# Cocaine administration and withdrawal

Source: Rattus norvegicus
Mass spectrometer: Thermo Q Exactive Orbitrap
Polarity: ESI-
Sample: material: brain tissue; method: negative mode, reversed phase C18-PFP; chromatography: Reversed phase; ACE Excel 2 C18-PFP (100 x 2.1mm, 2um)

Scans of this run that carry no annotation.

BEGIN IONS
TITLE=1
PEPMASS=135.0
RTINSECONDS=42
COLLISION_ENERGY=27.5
91.0 100
135.1 6
END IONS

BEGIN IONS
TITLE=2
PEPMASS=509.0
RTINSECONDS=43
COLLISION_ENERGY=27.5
167.0 100
END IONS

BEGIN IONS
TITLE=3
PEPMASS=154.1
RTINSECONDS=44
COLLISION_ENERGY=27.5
154.0 100
137.0 25
136.0 23
109.0 2
110.0 2
93.0 1
117.9 1
108.0 1
END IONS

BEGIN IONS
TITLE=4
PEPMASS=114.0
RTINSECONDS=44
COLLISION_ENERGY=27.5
114.1 100
END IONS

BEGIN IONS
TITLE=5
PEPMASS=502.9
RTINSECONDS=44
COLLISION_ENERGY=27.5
425.1 100
485.1 57
280.9 30
221.2 22
262.9 16
484.5 14
179.0 13
341.0 6
442.9 4
END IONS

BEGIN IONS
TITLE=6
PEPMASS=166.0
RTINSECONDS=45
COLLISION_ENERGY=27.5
166.0 100
124.0 23
106.9 7
102.0 2
149.0 1
END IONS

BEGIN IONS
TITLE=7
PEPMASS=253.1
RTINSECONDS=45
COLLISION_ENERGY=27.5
178.9 100
161.0 65
100.9 41
143.0 40
118.9 38
113.0 28
88.9 26
131.0 14
150.8 13
91.0 10
149.0 7
87.0 6
END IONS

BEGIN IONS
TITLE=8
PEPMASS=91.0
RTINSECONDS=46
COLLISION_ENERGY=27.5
91.1 100
71.0 4
59.1 3
89.0 2
END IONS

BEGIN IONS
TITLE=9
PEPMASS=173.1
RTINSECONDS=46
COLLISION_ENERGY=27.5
131.0 100
156.1 12
END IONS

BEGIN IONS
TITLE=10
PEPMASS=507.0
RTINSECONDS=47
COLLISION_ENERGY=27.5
253.0 100
END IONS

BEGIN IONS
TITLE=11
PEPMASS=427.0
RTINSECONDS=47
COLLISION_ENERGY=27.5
173.1 100
131.0 4
END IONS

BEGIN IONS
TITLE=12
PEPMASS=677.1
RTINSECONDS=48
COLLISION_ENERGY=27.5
503.1 100
341.0 47
424.9 21
485.0 8
221.1 6
323.2 4
281.0 4
END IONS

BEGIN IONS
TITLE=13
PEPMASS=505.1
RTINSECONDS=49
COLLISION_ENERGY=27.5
342.0 100
341.0 58
178.9 34
324.1 28
425.7 24
323.2 18
180.0 17
160.9 10
221.2 6
486.2 6
444.0 5
281.9 5
280.9 5
343.1 5
325.2 4
384.2 4
END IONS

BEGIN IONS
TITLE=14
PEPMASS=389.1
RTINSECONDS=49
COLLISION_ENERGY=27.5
372.0 100
165.0 52
285.1 41
328.0 17
END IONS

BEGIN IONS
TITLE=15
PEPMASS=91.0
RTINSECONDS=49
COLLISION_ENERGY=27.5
91.0 100
70.9 8
58.9 6
88.9 3
END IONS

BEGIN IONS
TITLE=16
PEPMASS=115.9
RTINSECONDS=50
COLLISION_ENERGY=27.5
116.1 100
END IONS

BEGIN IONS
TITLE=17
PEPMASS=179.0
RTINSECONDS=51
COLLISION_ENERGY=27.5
179.0 100
136.0 33
161.0 3
135.2 3
137.0 2
END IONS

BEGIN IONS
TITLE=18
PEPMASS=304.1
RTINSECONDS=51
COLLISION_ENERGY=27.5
224.1 100
225.1 6
END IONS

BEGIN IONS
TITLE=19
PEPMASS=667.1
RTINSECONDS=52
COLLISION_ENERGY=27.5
504.0 100
503.1 75
341.0 72
342.0 37
606.0 35
588.1 24
546.3 16
323.1 13
605.1 13
424.8 11
425.9 11
587.2 10
324.2 9
505.1 5
545.2 4
END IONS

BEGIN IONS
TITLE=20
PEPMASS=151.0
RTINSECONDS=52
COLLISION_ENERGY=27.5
151.1 100
108.0 4
END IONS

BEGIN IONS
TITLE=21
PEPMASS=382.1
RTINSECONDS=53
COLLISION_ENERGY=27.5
206.0 100
250.0 33
134.0 15
266.1 15
207.0 8
364.1 5
115.0 5
END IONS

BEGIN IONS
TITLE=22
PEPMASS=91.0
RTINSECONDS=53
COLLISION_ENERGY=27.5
91.0 100
70.9 9
59.0 6
88.9 4
END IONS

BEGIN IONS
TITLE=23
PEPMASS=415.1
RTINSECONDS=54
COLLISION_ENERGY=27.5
179.0 100
221.1 30
253.1 17
161.0 15
235.1 13
143.0 11
341.0 9
323.1 7
280.8 7
262.9 4
END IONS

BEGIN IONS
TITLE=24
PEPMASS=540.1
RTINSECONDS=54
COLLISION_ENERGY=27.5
328.1 100
408.0 90
426.1 77
346.1 59
273.0 31
329.1 11
427.1 10
409.1 9
347.1 8
442.1 6
END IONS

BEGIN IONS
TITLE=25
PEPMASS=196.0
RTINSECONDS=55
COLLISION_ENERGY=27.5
178.9 100
152.0 52
135.0 36
134.1 9
END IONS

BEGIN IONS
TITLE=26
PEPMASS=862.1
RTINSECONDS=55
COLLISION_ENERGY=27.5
665.1 100
503.1 37
587.0 16
605.0 15
341.1 13
545.2 10
647.2 5
END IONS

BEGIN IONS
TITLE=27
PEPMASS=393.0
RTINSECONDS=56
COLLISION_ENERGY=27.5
196.1 100
END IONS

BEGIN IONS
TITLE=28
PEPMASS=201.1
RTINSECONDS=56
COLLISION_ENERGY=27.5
156.0 100
END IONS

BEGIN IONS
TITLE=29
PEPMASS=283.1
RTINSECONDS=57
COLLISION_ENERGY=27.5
151.0 100
END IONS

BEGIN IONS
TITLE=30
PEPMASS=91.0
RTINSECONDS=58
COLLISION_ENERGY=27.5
91.0 100
70.8 10
59.0 6
89.0 4
END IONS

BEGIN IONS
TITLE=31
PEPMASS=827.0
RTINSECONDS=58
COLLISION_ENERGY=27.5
665.0 100
323.1 73
502.9 57
749.2 42
586.9 41
707.3 29
545.3 27
605.0 24
767.0 23
341.0 15
809.1 7
424.9 5
END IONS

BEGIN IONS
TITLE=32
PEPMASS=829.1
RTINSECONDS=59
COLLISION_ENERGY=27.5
664.9 100
502.9 49
323.1 42
666.1 22
605.0 21
587.0 21
341.0 17
749.1 16
545.2 14
707.3 14
767.0 11
504.0 8
750.1 8
324.2 6
606.0 6
588.1 6
END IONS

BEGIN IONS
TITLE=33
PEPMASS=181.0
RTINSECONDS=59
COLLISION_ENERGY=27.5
181.0 100
138.0 73
122.0 6
137.1 5
138.9 4
END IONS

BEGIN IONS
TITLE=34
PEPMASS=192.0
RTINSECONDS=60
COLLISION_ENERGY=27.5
148.1 100
END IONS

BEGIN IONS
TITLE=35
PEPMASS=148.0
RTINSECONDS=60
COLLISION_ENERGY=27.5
148.0 100
120.0 7
118.9 6
106.0 1
104.1 1
130.0 1
146.0 1
END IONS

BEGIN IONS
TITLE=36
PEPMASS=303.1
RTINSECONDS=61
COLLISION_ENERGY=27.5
286.0 100
230.1 17
287.0 9
268.0 5
206.0 5
END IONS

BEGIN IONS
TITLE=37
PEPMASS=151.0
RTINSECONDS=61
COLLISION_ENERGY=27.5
151.0 100
50.1 21
99.9 18
136.0 2
142.5 2
123.1 1
132.9 1
END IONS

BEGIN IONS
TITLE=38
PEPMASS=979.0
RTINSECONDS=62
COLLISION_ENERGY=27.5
827.1 100
766.9 13
665.3 9
707.3 5
END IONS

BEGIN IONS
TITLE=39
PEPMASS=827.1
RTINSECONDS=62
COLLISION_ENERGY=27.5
665.1 100
502.9 59
749.0 36
766.9 21
587.0 15
707.4 13
340.9 11
442.9 10
485.2 6
383.2 6
605.0 5
323.1 4
END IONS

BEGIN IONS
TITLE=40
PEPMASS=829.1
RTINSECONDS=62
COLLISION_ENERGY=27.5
665.1 100
503.1 52
666.2 41
767.1 23
749.0 23
504.0 17
323.2 14
586.9 13
750.1 13
442.8 10
768.0 9
707.2 7
588.0 7
340.9 7
604.8 6
708.1 5
485.2 4
383.2 4
END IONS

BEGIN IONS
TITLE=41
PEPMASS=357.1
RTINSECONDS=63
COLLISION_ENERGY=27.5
277.1 100
278.1 14
END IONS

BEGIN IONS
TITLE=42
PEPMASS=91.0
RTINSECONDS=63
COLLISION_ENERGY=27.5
91.0 100
71.0 11
59.0 7
89.0 3
END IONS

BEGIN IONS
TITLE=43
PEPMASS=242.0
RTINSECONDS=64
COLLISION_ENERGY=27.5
161.9 100
163.0 8
END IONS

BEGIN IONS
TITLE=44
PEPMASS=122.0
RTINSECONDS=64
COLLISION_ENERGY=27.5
121.9 100
78.0 10
77.1 1
END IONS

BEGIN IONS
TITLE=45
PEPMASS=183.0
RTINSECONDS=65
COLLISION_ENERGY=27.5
164.9 100
END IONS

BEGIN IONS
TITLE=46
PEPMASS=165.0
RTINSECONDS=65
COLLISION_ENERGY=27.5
164.9 100
137.0 92
148.9 8
138.0 4
121.0 4
END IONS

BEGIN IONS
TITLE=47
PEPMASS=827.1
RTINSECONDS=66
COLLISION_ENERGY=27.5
665.1 100
503.1 59
749.1 30
766.9 20
341.1 17
586.9 17
707.2 16
605.0 14
545.3 12
383.2 5
485.2 5
END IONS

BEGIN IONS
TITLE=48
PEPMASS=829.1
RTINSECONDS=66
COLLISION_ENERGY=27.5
665.1 100
666.1 54
503.1 51
767.1 17
749.1 16
504.1 16
750.1 14
768.2 11
604.9 10
340.9 10
587.0 9
442.7 6
588.1 5
707.2 5
606.0 4
545.1 4
708.2 4
END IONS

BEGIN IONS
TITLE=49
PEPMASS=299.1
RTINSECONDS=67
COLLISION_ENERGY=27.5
167.0 100
237.0 6
END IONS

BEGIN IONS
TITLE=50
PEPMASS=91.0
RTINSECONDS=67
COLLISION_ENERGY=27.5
90.9 100
71.0 9
59.0 6
89.0 6
END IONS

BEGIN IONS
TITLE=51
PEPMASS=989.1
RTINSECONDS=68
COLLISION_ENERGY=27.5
827.1 100
664.9 39
323.1 23
749.1 14
707.3 14
587.1 12
502.8 10
911.1 10
767.0 9
869.3 7
604.9 5
END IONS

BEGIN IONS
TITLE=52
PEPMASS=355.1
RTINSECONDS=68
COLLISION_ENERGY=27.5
311.2 100
293.1 40
END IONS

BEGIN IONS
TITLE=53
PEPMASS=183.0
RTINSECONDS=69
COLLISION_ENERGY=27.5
164.9 100
END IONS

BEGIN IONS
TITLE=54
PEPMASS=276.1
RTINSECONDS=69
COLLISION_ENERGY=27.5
186.0 100
160.9 65
101.0 39
114.0 25
216.1 14
258.1 6
155.9 6
END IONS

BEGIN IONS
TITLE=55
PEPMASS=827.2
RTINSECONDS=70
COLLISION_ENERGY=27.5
749.2 100
665.0 80
503.0 69
809.0 51
485.1 46
604.9 26
587.2 23
545.3 20
707.3 16
340.9 16
766.8 13
383.2 13
442.9 12
748.6 6
647.1 5
END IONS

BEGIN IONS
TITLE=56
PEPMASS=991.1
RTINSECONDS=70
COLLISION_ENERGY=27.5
828.1 100
485.2 52
486.1 43
666.0 43
827.1 37
912.1 33
665.2 28
750.1 18
605.0 12
606.1 12
930.1 11
749.2 10
767.9 8
708.3 7
869.7 7
870.4 7
383.1 6
911.0 5
END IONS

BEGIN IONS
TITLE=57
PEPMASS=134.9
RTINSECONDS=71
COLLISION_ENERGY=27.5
134.9 100
92.1 4
91.1 3
END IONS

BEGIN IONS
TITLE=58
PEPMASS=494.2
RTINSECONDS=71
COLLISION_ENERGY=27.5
455.2 100
161.1 58
464.0 36
412.9 36
434.3 34
276.0 32
449.3 30
485.2 17
476.2 15
313.3 14
357.0 13
372.1 11
450.4 10
302.1 7
370.2 7
312.2 6
277.1 6
243.9 5
END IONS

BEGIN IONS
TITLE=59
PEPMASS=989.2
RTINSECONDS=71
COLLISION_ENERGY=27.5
827.0 100
665.1 92
485.2 44
911.2 29
604.9 26
749.0 26
766.9 17
503.0 16
929.1 12
707.2 10
545.2 8
664.4 6
869.2 6
383.1 5
647.2 5
END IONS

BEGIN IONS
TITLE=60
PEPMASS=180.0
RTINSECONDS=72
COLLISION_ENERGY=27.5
162.9 100
180.0 17
119.1 11
136.2 10
92.9 9
END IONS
